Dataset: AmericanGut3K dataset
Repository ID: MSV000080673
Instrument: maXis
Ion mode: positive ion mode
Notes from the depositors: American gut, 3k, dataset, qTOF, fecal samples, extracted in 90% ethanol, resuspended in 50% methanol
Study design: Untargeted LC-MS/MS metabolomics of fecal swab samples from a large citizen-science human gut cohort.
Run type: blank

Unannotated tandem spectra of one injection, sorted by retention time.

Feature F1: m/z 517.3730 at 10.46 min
315.2964 <51>
329.9766 <46>
355.2049 <46>
383.0356 <54>
449.1266 <40>
469.3036 <64>
515.0092 <55>
515.2573 <66>
515.3582 <843>
517.3668 <999>

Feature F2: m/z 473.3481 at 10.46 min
133.0830 <35>
195.1427 <37>
311.2910 <50>
329.2181 <39>
370.9738 <48>
375.2377 <38>
471.2737 <113>
471.3280 <724>
471.3653 <293>
473.3451 <999>

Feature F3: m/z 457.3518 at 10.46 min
90.9768 <61>
118.9982 <76>
168.0723 <53>
288.9225 <61>
389.2614 <55>
412.7814 <61>
454.3576 <57>
454.3947 <85>
455.3325 <63>
457.3470 <999>

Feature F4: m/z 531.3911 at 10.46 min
249.0744 <77>
284.2741 <71>
383.1771 <115>
410.8188 <80>
415.2785 <84>
451.2911 <73>
463.0445 <71>
529.3785 <255>
529.4098 <206>
531.3880 <999>

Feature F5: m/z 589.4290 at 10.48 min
200.1480 <56>
461.9808 <58>
475.2535 <52>
481.2224 <52>
518.0331 <50>
586.4030 <75>
587.4200 <96>
587.4542 <72>
587.5485 <300>
589.4318 <999>

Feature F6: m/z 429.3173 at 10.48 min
226.1897 <51>
226.9507 <109>
311.2965 <118>
324.3294 <102>
342.1953 <45>
349.0058 <51>
361.0066 <44>
427.3018 <895>
427.3402 <320>
429.3207 <999>

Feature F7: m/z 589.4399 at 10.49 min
226.9440 <132>
311.2979 <170>
486.2523 <125>
567.8537 <136>
570.5596 <129>
586.4637 <189>
587.3973 <129>
587.4431 <140>
587.4659 <151>
587.5496 <999>

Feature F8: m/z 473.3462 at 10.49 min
145.1056 <52>
177.0457 <77>
222.9681 <55>
237.0154 <55>
331.0209 <62>
385.8746 <57>
391.1857 <55>
471.2422 <103>
471.3309 <827>
473.3404 <999>

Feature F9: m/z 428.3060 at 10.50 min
128.0679 <121>
170.1570 <125>
262.0788 <108>
311.2904 <215>
358.1208 <121>
386.9716 <228>
414.0228 <125>
414.8075 <148>
425.9925 <134>
428.3049 <999>

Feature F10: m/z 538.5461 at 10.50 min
281.2948 <167>
282.2798 <999>
283.2829 <207>
299.3034 <156>
300.3061 <55>
536.5836 <35>
536.6245 <33>
538.5414 <289>
